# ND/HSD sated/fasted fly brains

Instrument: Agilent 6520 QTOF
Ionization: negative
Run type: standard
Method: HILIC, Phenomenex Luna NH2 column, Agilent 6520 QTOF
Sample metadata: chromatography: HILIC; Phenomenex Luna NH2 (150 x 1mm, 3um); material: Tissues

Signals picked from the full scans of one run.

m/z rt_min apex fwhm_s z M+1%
209.067 0.14 7.9e2 10 - -
233.043 0.14 5.8e2 14 - -
435.082 0.17 1.1e3 15 - -
247.040 0.19 1.7e3 12 - -
417.072 0.19 8.8e2 13 - -
605.988 0.24 8.9e2 5 - -
312.899 0.25 7.1e2 5 - -
256.235 0.25 6.2e2 14 - -
196.905 0.25 6.1e2 16 - -
312.902 0.39 6.1e2 46 - -
272.882 0.40 5.4e2 11 - -
968.994 0.42 5.6e2 7 - -
417.072 0.42 5.5e2 6 - -
209.066 0.45 6.6e2 7 - -
605.999 0.45 5.9e2 21 - -
283.263 0.49 1.7e3 8 - -
354.851 0.49 6.7e2 11 - -
263.046 0.54 8.0e2 16 - -
312.984 0.54 6.7e2 45 - -
807.991 0.54 6.5e2 82 - -
129.092 0.54 6.2e2 10 - -
94.982 0.54 5.9e2 17 - -
211.066 0.54 5.4e2 12 - -
209.070 0.55 7.8e2 22 - -
199.171 0.55 6.8e2 23 - -
138.934 0.55 6.0e2 6 - -
270.880 0.59 1.3e3 11 - -
196.904 0.59 5.7e2 15 - -
233.042 0.64 6.6e2 6 - -
335.900 0.65 5.8e2 15 - -
194.905 0.69 1.2e3 36 - -
194.932 0.69 8.0e2 21 - -
339.033 0.70 6.3e2 28 - -
311.903 0.70 5.8e2 37 - -
121.032 0.72 7.4e2 10 - -
110.975 0.72 5.6e2 11 - -
284.269 0.72 5.6e2 14 - -
270.882 0.74 1.7e3 45 - -
177.040 0.74 1.3e3 24 - -
325.020 0.74 7.5e2 27 - -
256.238 0.74 7.1e2 33 - -
249.029 0.75 1.6e3 15 - -
227.200 0.75 8.3e2 33 - -
274.879 0.75 7.6e2 53 - -
174.061 0.75 6.1e2 18 - -
161.026 0.75 5.5e2 18 - -
119.977 0.75 5.5e2 8 - -
235.180 0.77 8.7e2 56 - -
150.937 0.77 7.6e2 25 - -
263.042 0.77 6.2e2 7 - -
271.083 0.84 6.1e2 19 - -
1016.988 0.84 5.8e2 33 - -
196.900 0.85 8.4e2 17 - -
194.938 0.90 9.2e2 7 - -
209.066 0.90 7.6e2 12 - -
263.048 0.90 6.0e2 6 - -
174.057 0.90 5.8e2 42 - -
212.076 0.94 6.9e2 22 - -
209.933 0.94 6.7e2 61 - -
139.007 0.94 6.2e2 10 - -
177.043 0.95 1.1e3 13 - -
294.890 0.95 8.2e2 45 - -
289.907 0.97 5.9e2 21 - -
256.233 0.99 8.8e2 15 - -
212.912 0.99 7.0e2 20 - -
209.069 1.00 8.4e2 26 - -
227.203 1.00 6.7e2 12 - -
364.889 1.04 1.7e3 85 - -
396.862 1.04 8.2e2 78 - -
339.034 1.04 6.3e2 8 - -
330.982 1.05 6.7e2 9 - -
119.974 1.07 5.6e2 13 - -
430.833 1.07 5.5e2 4 - -
137.936 1.07 5.4e2 23 - -
258.921 1.09 1.2e3 72 - -
325.016 1.09 9.5e2 24 - -
129.090 1.10 7.9e2 8 - -
435.084 1.10 6.8e2 12 - -
417.071 1.10 6.4e2 8 - -
274.882 1.10 6.1e2 7 - -
287.910 1.12 9.6e2 41 - -
196.904 1.12 8.6e2 24 - -
275.108 1.12 7.3e2 19 - -
827.985 1.12 6.7e2 16 - -
168.962 1.12 6.1e2 14 - -
161.026 1.12 5.9e2 17 - -
474.840 1.12 5.7e2 57 - -
110.975 1.14 7.1e2 13 - -
141.017 1.14 6.0e2 33 - -
366.885 1.15 1.0e3 58 - -
214.913 1.15 1.0e3 55 - -
253.023 1.15 8.7e2 5 - -
354.856 1.15 6.1e2 30 - -
365.888 1.15 6.0e2 17 - -
138.018 1.17 5.7e2 19 - -
272.880 1.17 5.4e2 21 - -
727.987 1.20 6.6e2 11 - -
337.896 1.22 5.5e2 29 - -
939.997 1.22 5.5e2 22 - -
233.045 1.24 7.8e2 12 - -
312.987 1.24 6.2e2 18 - -
274.879 1.25 5.6e2 6 - -
253.017 1.29 9.2e2 7 - -
209.064 1.29 7.9e2 6 - -
339.031 1.29 7.5e2 12 - -
311.901 1.29 6.8e2 25 - -
249.029 1.30 1.7e3 13 - -
233.045 1.30 7.4e2 6 - -
998.021 1.30 6.3e2 18 - -
150.940 1.32 6.5e2 10 - -
212.914 1.32 6.2e2 7 - -
281.248 1.35 6.8e2 66 - -
261.055 1.37 8.1e2 11 - -
141.017 1.37 6.4e2 11 - -
253.021 1.40 9.2e2 13 - -
270.884 1.44 1.3e3 20 - -
293.892 1.45 9.0e2 44 - -
274.880 1.45 7.1e2 8 - -
174.060 1.45 6.1e2 14 - -
958.973 1.47 1.1e3 44 - -
177.041 1.49 1.1e3 31 - -
227.203 1.49 6.0e2 13 - -
312.898 1.49 5.9e2 6 - -
116.959 1.50 7.8e2 10 - -
293.888 1.54 7.3e2 11 - -
209.934 1.54 5.7e2 36 - -
212.073 1.55 7.1e2 23 - -
691.980 1.57 1.0e3 8 - -
194.905 1.59 1.2e3 49 - -
139.005 1.59 5.8e2 24 - -
110.975 1.59 5.5e2 9 - -
337.897 1.59 5.4e2 18 - -
194.935 1.60 8.0e2 34 - -
212.914 1.60 7.3e2 16 - -
256.236 1.60 6.4e2 27 - -
214.914 1.60 6.4e2 13 - -
271.084 1.60 6.3e2 41 - -
881.026 1.60 5.7e2 29 - -
1034.990 1.62 1.4e3 38 - -
233.047 1.62 7.2e2 7 - -
120.038 1.64 1.4e3 24 - -
261.057 1.64 1.2e3 27 - -
595.540 1.64 9.6e2 9 - -
915.598 1.64 7.2e2 11 1 67
651.600 1.64 7.0e2 8 - -
706.995 1.64 6.6e2 22 - -
623.573 1.65 1.3e3 9 1 46
599.525 1.67 1.7e3 11 1 46
655.415 1.67 5.8e2 11 - -
205.159 1.69 1.3e3 8 - -
585.342 1.69 1.3e3 12 1 33
563.554 1.69 9.8e2 8 1 37
390.809 1.69 7.1e2 13 - -
655.423 1.69 7.0e2 11 - -
364.356 1.69 5.7e2 10 - -
695.311 1.69 5.7e2 16 - -
727.995 1.70 7.0e2 21 - -
388.816 1.70 6.1e2 19 - -
330.983 1.70 5.5e2 8 - -
308.296 1.72 1.5e3 10 - -
412.341 1.72 1.2e3 9 1 38
368.324 1.72 9.6e2 7 - -
352.324 1.72 8.3e2 9 - -
293.174 1.72 5.4e2 13 - -
969.001 1.74 8.0e2 79 - -
161.027 1.74 7.3e2 25 - -
605.998 1.74 6.8e2 11 - -
405.308 1.74 6.7e2 13 - -
249.022 1.75 1.7e3 6 - -
350.307 1.75 1.3e3 9 - -
112.985 1.75 9.4e2 10 - -
235.181 1.75 8.9e2 50 - -
219.175 1.75 8.5e2 8 - -
1016.986 1.75 6.9e2 22 - -
241.217 1.75 5.6e2 28 - -
258.921 1.77 1.0e3 17 - -
209.067 1.77 9.5e2 35 - -
199.171 1.77 5.8e2 18 - -
263.047 1.79 7.6e2 11 - -
141.016 1.80 9.1e2 24 - -
339.032 1.82 1.2e3 8 - -
233.047 1.82 8.6e2 19 - -
248.042 1.82 7.4e2 10 - -
227.203 1.82 6.4e2 9 - -
177.041 1.84 1.3e3 36 - -
293.891 1.84 9.1e2 19 - -
345.090 1.84 8.3e2 13 - -
174.059 1.84 7.2e2 9 - -
311.900 1.84 6.5e2 10 - -
330.990 1.84 5.6e2 10 - -
138.939 1.84 5.6e2 6 - -
137.936 1.84 5.5e2 38 - -
253.023 1.85 1.4e3 15 - -
275.106 1.85 7.5e2 24 - -
334.147 1.85 5.9e2 9 - -
425.087 1.85 5.7e2 8 - -
274.053 1.87 1.1e3 14 - -
423.092 1.87 1.0e3 9 - -
370.867 1.87 9.0e2 16 - -
341.031 1.87 6.9e2 9 - -
